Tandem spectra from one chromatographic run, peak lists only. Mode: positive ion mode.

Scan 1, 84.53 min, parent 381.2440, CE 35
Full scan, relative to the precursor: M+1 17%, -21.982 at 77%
(363.202 | 100)
(340.025 | 7)
(334.962 | 5)

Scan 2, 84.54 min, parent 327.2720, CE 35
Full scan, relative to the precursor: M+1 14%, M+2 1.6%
(310.254 | 100)
(309.310 | 32)
(228.094 | 6)
(227.047 | 4)
(214.133 | 7)
(213.078 | 8)

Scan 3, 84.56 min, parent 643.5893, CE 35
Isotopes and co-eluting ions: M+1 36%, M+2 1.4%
(625.403 | 100)
(621.613 | 20)
(615.992 | 41)
(598.298 | 31)
(579.186 | 15)
(576.781 | 17)
(534.417 | 17)
(509.314 | 19)
(473.556 | 17)
(462.969 | 31)
(415.462 | 23)
(395.331 | 14)
(391.395 | 25)
(250.297 | 17)

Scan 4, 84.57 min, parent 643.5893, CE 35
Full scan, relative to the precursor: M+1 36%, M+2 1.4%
(627.563 | 36)
(626.452 | 85)
(621.057 | 100)
(615.471 | 19)
(608.271 | 29)
(600.809 | 18)
(577.482 | 20)
(554.598 | 38)
(546.771 | 47)
(540.961 | 21)
(523.036 | 48)
(438.471 | 16)
(401.052 | 27)
(264.275 | 23)

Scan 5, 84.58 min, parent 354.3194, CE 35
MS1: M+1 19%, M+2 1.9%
(336.289 | 9)
(331.051 | 49)
(313.212 | 100)
(295.240 | 7)

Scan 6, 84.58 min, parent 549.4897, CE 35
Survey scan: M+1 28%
(532.284 | 9)
(531.182 | 100)
(526.146 | 9)
(518.973 | 9)
(511.505 | 10)
(507.201 | 9)
(493.341 | 11)
(491.221 | 9)
(424.041 | 11)
(377.006 | 16)
(309.838 | 29)
(295.283 | 17)
(239.106 | 55)
(217.022 | 11)

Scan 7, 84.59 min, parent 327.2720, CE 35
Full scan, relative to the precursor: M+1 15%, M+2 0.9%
(310.244 | 100)
(309.248 | 30)
(300.262 | 4)
(282.291 | 8)
(250.190 | 5)
(214.203 | 5)
(129.106 | 5)

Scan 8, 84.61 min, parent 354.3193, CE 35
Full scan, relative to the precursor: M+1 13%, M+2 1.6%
(336.283 | 11)
(331.155 | 55)
(313.205 | 100)
(295.251 | 10)

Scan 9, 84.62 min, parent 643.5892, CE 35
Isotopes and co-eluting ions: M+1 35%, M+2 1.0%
(635.409 | 23)
(628.042 | 40)
(627.293 | 34)
(626.517 | 100)
(609.374 | 37)
(584.574 | 24)
(582.464 | 23)
(571.608 | 28)
(525.885 | 33)
(506.993 | 22)
(495.313 | 27)
(466.732 | 25)
(415.174 | 45)
(337.356 | 30)

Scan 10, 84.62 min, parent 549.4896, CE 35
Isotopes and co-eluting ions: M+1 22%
(543.011 | 19)
(540.824 | 16)
(539.969 | 36)
(537.534 | 26)
(532.200 | 42)
(531.549 | 100)
(530.856 | 48)
(503.458 | 58)
(495.180 | 18)
(491.719 | 17)
(447.440 | 22)
(309.315 | 33)
(239.080 | 70)
(197.085 | 16)

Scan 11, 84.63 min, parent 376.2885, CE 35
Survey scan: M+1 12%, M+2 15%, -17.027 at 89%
(358.387 | 100)
(341.353 | 54)
(335.085 | 19)
(332.095 | 8)
(331.278 | 10)
(327.384 | 33)
(277.342 | 6)
(258.237 | 15)
(209.945 | 16)
(201.108 | 10)
(183.174 | 22)
(179.018 | 21)

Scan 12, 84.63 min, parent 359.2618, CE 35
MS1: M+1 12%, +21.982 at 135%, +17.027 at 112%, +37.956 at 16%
(340.663 | 100)
(335.986 | 5)
(323.222 | 6)
(318.005 | 7)
(315.346 | 7)
(313.282 | 5)
(301.320 | 5)
(265.262 | 19)
(251.165 | 28)
(247.236 | 9)
(105.978 | 7)

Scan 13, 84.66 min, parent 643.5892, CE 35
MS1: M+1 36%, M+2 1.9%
(631.333 | 89)
(627.217 | 44)
(626.166 | 100)
(616.086 | 27)
(609.056 | 61)
(607.728 | 37)
(602.997 | 21)
(584.938 | 26)
(582.562 | 23)
(470.260 | 25)
(415.149 | 29)
(335.715 | 32)
(316.315 | 27)
(240.175 | 19)

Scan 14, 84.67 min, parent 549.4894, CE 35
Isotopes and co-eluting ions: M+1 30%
(540.029 | 13)
(532.383 | 47)
(531.388 | 100)
(521.225 | 14)
(520.449 | 12)
(513.732 | 31)
(503.182 | 16)
(489.808 | 20)
(429.243 | 16)
(422.278 | 15)
(407.651 | 12)
(379.338 | 14)
(370.650 | 13)
(239.205 | 65)

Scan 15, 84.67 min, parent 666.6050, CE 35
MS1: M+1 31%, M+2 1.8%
(650.597 | 16)
(649.312 | 100)
(645.199 | 17)
(635.611 | 19)
(631.018 | 23)
(626.060 | 20)
(613.004 | 16)
(566.803 | 19)
(547.345 | 17)
(513.178 | 14)
(419.349 | 19)
(395.071 | 16)
(389.444 | 16)
(337.335 | 16)

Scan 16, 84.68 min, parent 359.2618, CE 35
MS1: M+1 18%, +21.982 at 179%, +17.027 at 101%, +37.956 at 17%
(341.412 | 100)
(338.119 | 7)
(323.260 | 9)
(317.989 | 5)
(315.152 | 8)
(265.329 | 8)
(251.252 | 20)
(247.268 | 6)

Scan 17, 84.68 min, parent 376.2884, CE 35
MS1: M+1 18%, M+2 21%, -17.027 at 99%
(367.088 | 64)
(359.258 | 65)
(358.377 | 40)
(357.436 | 18)
(351.956 | 15)
(341.286 | 100)
(334.753 | 19)
(331.151 | 34)
(290.359 | 31)
(261.214 | 17)
(258.192 | 35)
(227.183 | 27)
(193.223 | 18)
(135.140 | 52)

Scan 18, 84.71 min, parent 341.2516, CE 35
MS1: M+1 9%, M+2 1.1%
(323.301 | 100)
(231.103 | 5)
(217.181 | 4)
(135.071 | 7)
(121.056 | 5)

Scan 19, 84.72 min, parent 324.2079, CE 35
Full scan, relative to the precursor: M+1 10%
(268.135 | 100)

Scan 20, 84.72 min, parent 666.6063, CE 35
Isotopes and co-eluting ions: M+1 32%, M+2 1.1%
(657.788 | 24)
(650.867 | 17)
(649.594 | 100)
(648.574 | 37)
(638.751 | 37)
(635.354 | 25)
(623.521 | 42)
(617.236 | 28)
(581.382 | 36)
(567.123 | 28)
(451.542 | 17)
(423.249 | 28)
(364.394 | 20)
(283.238 | 19)

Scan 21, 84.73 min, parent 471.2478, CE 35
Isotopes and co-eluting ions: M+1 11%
(453.384 | 28)
(447.926 | 19)
(430.148 | 100)
(425.421 | 13)
(357.149 | 5)
(337.231 | 5)
(286.222 | 5)
(254.020 | 6)
(217.888 | 56)

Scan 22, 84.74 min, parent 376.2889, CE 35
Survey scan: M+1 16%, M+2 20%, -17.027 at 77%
(359.194 | 23)
(358.404 | 100)
(357.662 | 31)
(341.159 | 48)
(339.341 | 20)
(331.311 | 19)
(330.311 | 14)
(327.254 | 92)
(319.385 | 11)
(249.234 | 13)
(199.073 | 14)
(146.055 | 14)
(130.997 | 11)
(120.892 | 9)

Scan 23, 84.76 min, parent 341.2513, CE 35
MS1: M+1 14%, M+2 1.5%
(323.392 | 100)
(322.729 | 7)
(305.288 | 5)
(247.273 | 7)
(217.167 | 5)
(135.021 | 7)
(120.984 | 5)

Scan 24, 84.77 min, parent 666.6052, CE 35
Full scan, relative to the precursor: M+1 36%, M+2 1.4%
(649.556 | 100)
(648.668 | 14)
(636.473 | 9)
(635.405 | 16)
(629.517 | 13)
(625.989 | 23)
(576.866 | 9)
(531.790 | 9)
(478.355 | 15)
(465.311 | 13)
(454.398 | 15)
(411.200 | 11)
(373.462 | 17)
(329.210 | 9)

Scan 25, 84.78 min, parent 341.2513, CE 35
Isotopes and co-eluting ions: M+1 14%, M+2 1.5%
(325.283 | 100)
(307.302 | 8)
(301.297 | 5)

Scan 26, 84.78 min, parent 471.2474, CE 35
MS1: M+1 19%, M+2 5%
(453.511 | 15)
(447.889 | 23)
(443.088 | 5)
(435.411 | 5)
(431.055 | 8)
(430.193 | 100)
(425.273 | 10)
(384.414 | 13)
(334.186 | 5)
(220.085 | 4)
(217.952 | 68)
(177.072 | 8)

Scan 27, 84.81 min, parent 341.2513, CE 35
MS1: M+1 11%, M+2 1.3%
(323.270 | 100)
(247.255 | 10)
(231.113 | 6)
(135.081 | 6)
(121.006 | 5)

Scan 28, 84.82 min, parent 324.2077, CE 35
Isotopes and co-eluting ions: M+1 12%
(268.140 | 100)

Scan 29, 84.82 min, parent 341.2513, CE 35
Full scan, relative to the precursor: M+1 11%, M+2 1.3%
(325.258 | 100)
(324.342 | 26)
(314.363 | 12)
(307.271 | 6)

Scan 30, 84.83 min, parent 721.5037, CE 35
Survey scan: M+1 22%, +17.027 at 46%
(715.955 | 23)
(704.000 | 32)
(703.339 | 100)
(678.660 | 24)
(675.321 | 69)
(673.868 | 23)
(622.121 | 19)
(549.540 | 35)
(547.750 | 29)
(520.578 | 25)
(487.315 | 25)
(445.542 | 29)
(409.389 | 59)
(381.345 | 22)

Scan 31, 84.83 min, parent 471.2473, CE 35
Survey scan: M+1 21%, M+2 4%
(455.353 | 6)
(453.235 | 11)
(452.301 | 6)
(447.695 | 24)
(439.371 | 7)
(430.137 | 100)
(425.134 | 6)
(217.965 | 46)
(176.809 | 7)

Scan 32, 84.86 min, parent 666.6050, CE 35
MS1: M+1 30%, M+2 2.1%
(657.120 | 16)
(650.874 | 17)
(649.123 | 19)
(648.396 | 100)
(646.132 | 15)
(643.170 | 13)
(639.620 | 12)
(620.390 | 14)
(600.406 | 20)
(458.320 | 15)
(370.179 | 12)
(347.396 | 18)
(274.235 | 25)
(259.141 | 17)

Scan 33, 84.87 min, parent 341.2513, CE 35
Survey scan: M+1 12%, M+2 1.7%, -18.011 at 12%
(325.288 | 100)
(324.389 | 31)
(307.298 | 8)

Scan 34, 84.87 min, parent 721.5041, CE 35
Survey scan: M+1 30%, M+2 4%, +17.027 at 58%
(718.298 | 17)
(703.549 | 100)
(690.471 | 23)
(685.142 | 33)
(677.646 | 67)
(676.180 | 20)
(633.854 | 18)
(623.198 | 17)
(577.713 | 17)
(501.725 | 20)
(386.771 | 24)
(361.392 | 14)

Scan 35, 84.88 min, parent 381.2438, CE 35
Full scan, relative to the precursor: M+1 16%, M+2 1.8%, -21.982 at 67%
(363.284 | 100)
(339.779 | 4)

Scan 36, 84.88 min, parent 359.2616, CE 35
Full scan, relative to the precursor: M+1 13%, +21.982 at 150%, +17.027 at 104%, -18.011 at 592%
(341.345 | 100)
(313.273 | 8)
(265.273 | 7)

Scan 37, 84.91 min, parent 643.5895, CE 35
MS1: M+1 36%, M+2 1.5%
(634.812 | 24)
(634.188 | 70)
(625.778 | 48)
(625.163 | 100)
(611.499 | 49)
(610.389 | 30)
(606.934 | 23)
(599.494 | 45)
(596.493 | 24)
(595.708 | 30)
(501.020 | 23)
(356.150 | 32)
(282.313 | 31)
(195.144 | 36)

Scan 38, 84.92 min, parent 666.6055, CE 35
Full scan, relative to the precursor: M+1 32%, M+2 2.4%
(658.362 | 15)
(656.660 | 14)
(653.496 | 11)
(648.271 | 100)
(617.403 | 17)
(608.674 | 10)
(607.323 | 10)
(595.537 | 12)
(592.374 | 18)
(543.521 | 13)
(532.376 | 11)
(517.414 | 20)
(480.371 | 11)
(401.005 | 10)

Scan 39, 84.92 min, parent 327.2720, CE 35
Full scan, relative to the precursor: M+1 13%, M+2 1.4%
(310.228 | 100)
(309.305 | 45)
(282.304 | 8)
(250.270 | 8)
(228.164 | 5)
(214.146 | 4)
(154.981 | 6)
(143.018 | 4)
(129.028 | 5)

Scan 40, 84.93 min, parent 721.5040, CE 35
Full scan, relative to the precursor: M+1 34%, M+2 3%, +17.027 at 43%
(711.916 | 40)
(703.725 | 33)
(703.095 | 100)
(675.060 | 17)
(666.978 | 24)
(661.818 | 29)
(657.397 | 59)
(623.699 | 18)
(613.593 | 17)
(601.384 | 26)
(542.935 | 21)
(522.527 | 33)
(478.523 | 36)
(369.836 | 32)

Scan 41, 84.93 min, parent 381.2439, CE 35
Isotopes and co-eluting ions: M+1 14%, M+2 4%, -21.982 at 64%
(363.241 | 100)
(339.948 | 7)

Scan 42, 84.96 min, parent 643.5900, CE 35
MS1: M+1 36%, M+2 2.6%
(625.541 | 100)
(620.393 | 72)
(619.371 | 42)
(597.950 | 31)
(571.298 | 50)
(550.492 | 63)
(549.321 | 39)
(478.363 | 31)
(469.510 | 82)
(363.064 | 34)
(351.234 | 37)
(302.779 | 55)
(260.781 | 37)
(237.254 | 34)

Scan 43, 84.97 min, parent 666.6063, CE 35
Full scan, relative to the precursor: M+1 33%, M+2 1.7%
(650.575 | 25)
(648.291 | 84)
(646.140 | 27)
(621.579 | 23)
(620.442 | 75)
(585.733 | 100)
(577.372 | 17)
(575.407 | 31)
(525.576 | 25)
(465.673 | 29)
(383.888 | 25)
(235.275 | 40)
(231.294 | 23)
(207.185 | 21)

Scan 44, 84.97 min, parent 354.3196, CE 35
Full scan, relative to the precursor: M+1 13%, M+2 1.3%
(336.346 | 9)
(331.069 | 51)
(313.227 | 100)
(295.319 | 7)

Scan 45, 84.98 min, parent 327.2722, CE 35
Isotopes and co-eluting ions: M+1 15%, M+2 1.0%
(310.226 | 100)
(309.164 | 19)
(297.271 | 5)
(282.278 | 7)
(250.270 | 5)
(228.157 | 5)
(213.208 | 4)

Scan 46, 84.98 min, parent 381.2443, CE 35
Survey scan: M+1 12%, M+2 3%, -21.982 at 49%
(363.252 | 100)
(339.714 | 7)

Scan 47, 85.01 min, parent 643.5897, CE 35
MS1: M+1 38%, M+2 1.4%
(625.486 | 100)
(616.782 | 6)
(598.349 | 6)
(597.299 | 24)
(581.493 | 17)
(566.549 | 15)
(562.415 | 8)
(559.498 | 6)
(532.730 | 6)
(528.063 | 8)
(497.600 | 9)
(473.242 | 14)
(467.745 | 13)
(306.965 | 14)

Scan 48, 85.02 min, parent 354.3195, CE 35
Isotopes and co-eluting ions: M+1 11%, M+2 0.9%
(331.128 | 48)
(313.275 | 100)
(295.232 | 7)

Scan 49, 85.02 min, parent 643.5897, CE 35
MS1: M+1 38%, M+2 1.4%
(636.042 | 24)
(626.990 | 62)
(626.227 | 100)
(616.367 | 17)
(608.312 | 25)
(596.228 | 49)
(519.039 | 14)
(474.369 | 12)
(461.326 | 13)
(453.417 | 15)
(426.352 | 15)
(382.211 | 24)
(335.846 | 16)
(206.969 | 11)

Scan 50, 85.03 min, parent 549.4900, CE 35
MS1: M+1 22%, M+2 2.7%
(532.397 | 37)
(531.396 | 100)
(530.721 | 96)
(503.288 | 54)
(491.211 | 15)
(489.405 | 25)
(469.557 | 13)
(422.106 | 16)
(400.856 | 15)
(393.411 | 19)
(297.312 | 15)
(238.931 | 69)
(237.176 | 27)
(221.283 | 14)

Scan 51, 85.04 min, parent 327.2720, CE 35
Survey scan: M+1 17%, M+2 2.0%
(311.074 | 6)
(310.247 | 100)
(309.380 | 49)
(292.334 | 5)
(249.270 | 5)
(228.084 | 4)
(214.073 | 5)
(213.172 | 4)
(128.939 | 6)

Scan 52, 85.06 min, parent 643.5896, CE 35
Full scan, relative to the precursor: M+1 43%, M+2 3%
(635.562 | 19)
(627.195 | 28)
(626.369 | 99)
(622.177 | 56)
(616.198 | 26)
(613.698 | 26)
(602.874 | 100)
(586.044 | 28)
(572.418 | 21)
(567.529 | 33)
(561.186 | 21)
(485.966 | 41)
(419.177 | 43)
(350.263 | 38)

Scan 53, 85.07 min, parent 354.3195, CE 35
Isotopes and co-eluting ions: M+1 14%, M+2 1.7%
(336.341 | 10)
(331.184 | 45)
(313.220 | 100)
(295.282 | 5)

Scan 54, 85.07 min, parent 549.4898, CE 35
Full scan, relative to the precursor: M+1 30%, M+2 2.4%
(537.171 | 21)
(532.044 | 27)
(531.344 | 100)
(530.538 | 43)
(514.592 | 24)
(513.331 | 41)
(508.191 | 41)
(504.507 | 25)
(499.448 | 25)
(483.314 | 34)
(313.227 | 40)
(309.237 | 30)
(298.351 | 44)
(239.134 | 57)

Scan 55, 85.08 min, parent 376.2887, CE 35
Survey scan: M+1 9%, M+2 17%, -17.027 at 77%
(368.218 | 10)
(367.205 | 9)
(364.395 | 41)
(349.243 | 13)
(341.178 | 100)
(334.263 | 13)
(331.248 | 14)
(327.341 | 75)
(305.250 | 17)
(257.133 | 21)
(228.109 | 11)
(124.843 | 17)
(118.918 | 14)

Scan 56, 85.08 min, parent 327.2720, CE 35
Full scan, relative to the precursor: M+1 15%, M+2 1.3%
(311.317 | 100)
(310.126 | 29)
(281.977 | 5)
(252.952 | 13)
(251.110 | 10)
(230.863 | 4)

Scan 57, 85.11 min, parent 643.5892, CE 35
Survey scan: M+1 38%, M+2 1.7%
(627.491 | 100)
(626.356 | 23)
(608.418 | 15)
(598.256 | 49)
(588.205 | 18)
(583.168 | 14)
(573.330 | 13)
(558.332 | 18)
(557.538 | 12)
(532.491 | 17)
(486.584 | 25)
(473.738 | 20)
(457.774 | 15)
(318.986 | 12)

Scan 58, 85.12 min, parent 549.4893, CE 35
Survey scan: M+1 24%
(537.576 | 11)
(531.205 | 100)
(528.490 | 17)
(512.779 | 9)
(507.572 | 17)
(503.321 | 70)
(447.336 | 14)
(369.379 | 9)
(313.050 | 16)
(310.343 | 18)
(264.987 | 17)
(239.133 | 47)
(237.185 | 20)
(198.009 | 8)

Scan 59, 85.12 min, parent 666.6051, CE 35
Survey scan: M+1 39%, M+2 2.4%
(649.381 | 100)
(631.574 | 15)
(625.037 | 14)
(623.529 | 11)
(621.243 | 38)
(577.005 | 22)
(569.492 | 11)
(526.261 | 11)
(465.701 | 14)
(455.347 | 11)
(428.228 | 11)
(378.269 | 12)
(319.140 | 14)
(225.208 | 14)

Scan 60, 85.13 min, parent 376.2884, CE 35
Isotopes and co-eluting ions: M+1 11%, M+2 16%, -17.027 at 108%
(359.130 | 69)
(358.296 | 100)
(340.783 | 37)
(327.307 | 79)
(313.374 | 14)
(276.148 | 13)
(275.263 | 8)
(271.304 | 24)
(150.829 | 12)

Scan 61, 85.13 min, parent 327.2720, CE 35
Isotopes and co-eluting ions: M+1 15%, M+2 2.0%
(311.188 | 100)
(310.217 | 27)
(297.333 | 8)
(288.030 | 5)
(255.254 | 5)
(253.026 | 10)
(215.179 | 6)
(157.072 | 5)

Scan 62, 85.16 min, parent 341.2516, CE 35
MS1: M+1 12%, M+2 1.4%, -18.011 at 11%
(323.273 | 100)
(247.291 | 9)
(135.066 | 6)

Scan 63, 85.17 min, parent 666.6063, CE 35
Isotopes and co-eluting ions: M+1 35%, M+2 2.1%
(658.680 | 34)
(657.827 | 49)
(653.505 | 29)
(649.680 | 100)
(649.067 | 55)
(631.107 | 49)
(629.599 | 26)
(623.347 | 58)
(591.185 | 25)
(569.605 | 33)
(553.749 | 22)
(505.276 | 29)
(465.447 | 33)
(337.065 | 25)

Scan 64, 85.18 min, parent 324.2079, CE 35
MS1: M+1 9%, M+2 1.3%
(268.135 | 100)

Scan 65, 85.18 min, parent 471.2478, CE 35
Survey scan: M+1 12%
(453.448 | 36)
(452.194 | 11)
(448.902 | 9)
(447.811 | 21)
(447.008 | 13)
(430.152 | 100)
(425.282 | 22)
(396.484 | 11)
(372.900 | 7)
(329.224 | 6)
(313.320 | 5)
(276.004 | 6)
(217.877 | 47)
(211.068 | 5)

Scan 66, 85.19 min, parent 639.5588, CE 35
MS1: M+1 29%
(621.477 | 100)
(611.845 | 17)
(599.329 | 7)
(598.484 | 18)
(594.383 | 9)
(592.897 | 7)
(570.180 | 6)
(495.065 | 7)
(430.404 | 5)
(407.065 | 21)
(405.241 | 6)
(389.373 | 24)
(371.367 | 10)
(247.145 | 6)

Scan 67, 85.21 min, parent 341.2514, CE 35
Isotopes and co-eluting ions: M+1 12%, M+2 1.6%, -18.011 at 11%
(323.233 | 100)
(247.273 | 9)
(231.105 | 5)
(135.125 | 5)
(120.991 | 6)

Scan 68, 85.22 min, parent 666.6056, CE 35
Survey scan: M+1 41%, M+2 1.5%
(650.602 | 12)
(649.629 | 100)
(644.776 | 9)
(639.088 | 18)
(625.859 | 10)
(623.613 | 14)
(612.777 | 9)
(599.649 | 9)
(527.518 | 18)
(481.425 | 9)
(463.965 | 11)
(449.358 | 11)
(445.452 | 11)
(405.068 | 11)

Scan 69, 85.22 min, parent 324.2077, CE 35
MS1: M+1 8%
(268.212 | 100)

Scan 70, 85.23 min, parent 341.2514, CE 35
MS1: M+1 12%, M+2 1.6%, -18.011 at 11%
(325.279 | 100)
(307.283 | 9)
(108.946 | 4)

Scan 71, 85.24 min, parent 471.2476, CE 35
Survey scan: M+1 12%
(453.414 | 25)
(452.555 | 15)
(448.014 | 15)
(447.343 | 15)
(445.738 | 17)
(430.222 | 100)
(370.155 | 9)
(357.400 | 7)
(323.315 | 5)
(281.305 | 8)
(217.949 | 71)
(205.913 | 6)
(176.865 | 9)

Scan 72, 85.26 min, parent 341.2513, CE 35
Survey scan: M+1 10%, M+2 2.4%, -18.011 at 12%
(323.304 | 100)
(322.676 | 5)
(299.239 | 4)
(247.270 | 10)
(231.208 | 6)
(135.030 | 8)
(121.000 | 5)

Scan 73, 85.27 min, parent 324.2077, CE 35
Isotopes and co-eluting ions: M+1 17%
(268.131 | 100)

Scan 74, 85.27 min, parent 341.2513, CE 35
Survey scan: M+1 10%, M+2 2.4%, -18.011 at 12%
(325.263 | 100)
(307.232 | 6)

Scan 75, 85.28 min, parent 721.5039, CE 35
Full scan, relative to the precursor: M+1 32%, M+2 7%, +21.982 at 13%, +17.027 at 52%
(708.320 | 35)
(702.684 | 79)
(693.517 | 21)
(674.717 | 100)
(650.866 | 30)
(639.511 | 16)
(568.461 | 22)
(559.288 | 26)
(547.482 | 21)
(537.282 | 19)
(503.513 | 17)
(493.326 | 31)
(426.250 | 24)
(357.279 | 17)

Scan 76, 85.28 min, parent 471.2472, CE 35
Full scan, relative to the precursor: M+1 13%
(453.850 | 5)
(453.211 | 13)
(447.938 | 8)
(430.069 | 100)
(412.504 | 7)
(393.209 | 5)
(370.406 | 7)
(218.023 | 39)
(209.173 | 5)
(176.978 | 13)

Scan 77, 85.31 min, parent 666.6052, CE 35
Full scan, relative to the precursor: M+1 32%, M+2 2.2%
(649.429 | 23)
(648.485 | 100)
(647.711 | 84)
(627.541 | 40)
(621.009 | 35)
(578.994 | 35)
(525.539 | 23)
(524.665 | 25)
(518.348 | 28)
(499.335 | 35)
(344.284 | 30)
(314.023 | 16)
(282.004 | 54)

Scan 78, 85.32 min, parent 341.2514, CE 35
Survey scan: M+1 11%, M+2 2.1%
(325.382 | 100)
(307.243 | 7)

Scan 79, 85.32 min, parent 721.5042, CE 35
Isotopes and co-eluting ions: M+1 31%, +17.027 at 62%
(702.903 | 100)
(698.563 | 61)
(678.051 | 25)
(661.562 | 21)
(659.123 | 53)
(578.962 | 25)
(549.544 | 17)
(529.710 | 32)
(514.246 | 16)
(505.944 | 17)
(413.109 | 21)

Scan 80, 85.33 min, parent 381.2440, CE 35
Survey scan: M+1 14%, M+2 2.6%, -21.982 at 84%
(363.278 | 100)
(339.963 | 11)

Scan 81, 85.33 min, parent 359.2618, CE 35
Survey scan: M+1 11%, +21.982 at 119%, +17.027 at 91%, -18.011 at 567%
(350.388 | 6)
(341.299 | 100)
(340.416 | 47)
(323.368 | 12)
(313.283 | 9)
(265.295 | 16)
(251.250 | 16)

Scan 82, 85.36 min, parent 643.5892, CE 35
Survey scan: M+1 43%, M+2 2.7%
(634.471 | 51)
(626.439 | 94)
(625.319 | 68)
(618.749 | 100)
(602.219 | 63)
(600.674 | 48)
(597.741 | 51)
(585.594 | 52)
(545.428 | 54)
(489.116 | 47)
(473.908 | 51)
(434.037 | 47)
(361.992 | 61)
(355.111 | 89)

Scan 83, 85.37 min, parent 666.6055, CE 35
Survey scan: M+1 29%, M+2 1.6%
(649.311 | 9)
(648.496 | 100)
(620.395 | 9)
(608.421 | 9)
(602.142 | 11)
(595.678 | 14)
(509.269 | 12)
(503.576 | 11)
(498.836 | 19)
(494.500 | 11)
(443.447 | 13)
(366.226 | 10)
(341.332 | 11)
(211.212 | 15)

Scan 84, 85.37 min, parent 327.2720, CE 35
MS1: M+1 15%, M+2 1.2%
(310.257 | 100)
(309.239 | 44)
(292.287 | 4)
(282.326 | 8)
(250.201 | 5)
(249.247 | 8)
(228.142 | 5)
(214.090 | 5)
(213.084 | 4)

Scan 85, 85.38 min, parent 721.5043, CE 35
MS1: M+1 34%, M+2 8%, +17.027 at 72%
(703.544 | 100)
(702.399 | 40)
(698.681 | 18)
(689.727 | 20)
(675.467 | 19)
(658.919 | 31)
(593.623 | 15)
(565.372 | 18)
(533.292 | 30)
(503.602 | 27)
(461.505 | 15)
(413.319 | 28)
(397.076 | 17)
(283.256 | 17)

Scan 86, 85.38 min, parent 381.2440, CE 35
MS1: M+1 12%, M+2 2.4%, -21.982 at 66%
(371.984 | 4)
(363.309 | 100)
(340.188 | 5)

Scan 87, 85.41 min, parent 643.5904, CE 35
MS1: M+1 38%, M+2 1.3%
(634.658 | 54)
(625.575 | 100)
(589.033 | 20)
(570.791 | 24)
(553.329 | 20)
(525.086 | 54)
(518.595 | 38)
(467.414 | 32)
(416.038 | 22)
(413.102 | 22)
(356.098 | 20)
(335.343 | 30)

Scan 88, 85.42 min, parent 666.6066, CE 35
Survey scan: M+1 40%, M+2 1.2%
(648.622 | 100)
(643.706 | 20)
(631.335 | 23)
(630.085 | 31)
(620.552 | 41)
(612.419 | 22)
(584.140 | 20)
(581.212 | 18)
(567.399 | 30)
(548.473 | 20)
(518.481 | 25)
(514.470 | 20)
(371.453 | 24)
(217.069 | 22)

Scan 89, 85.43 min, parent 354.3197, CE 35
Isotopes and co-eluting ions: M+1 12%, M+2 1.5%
(336.237 | 10)
(331.055 | 52)
(313.276 | 100)
(295.158 | 5)

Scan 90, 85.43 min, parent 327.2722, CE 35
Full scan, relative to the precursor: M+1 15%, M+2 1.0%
(311.219 | 4)
(310.245 | 100)
(309.237 | 36)
(282.321 | 7)
(250.220 | 8)
(249.269 | 5)
(213.028 | 4)
(129.056 | 4)

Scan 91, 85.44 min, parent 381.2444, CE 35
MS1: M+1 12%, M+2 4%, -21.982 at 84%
(363.256 | 100)
(339.852 | 10)
(338.252 | 4)

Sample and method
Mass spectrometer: LTQ-FT (Thermo Fisher Scientific)
This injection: blank or medium control
Data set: LC-MS analysis of parsley
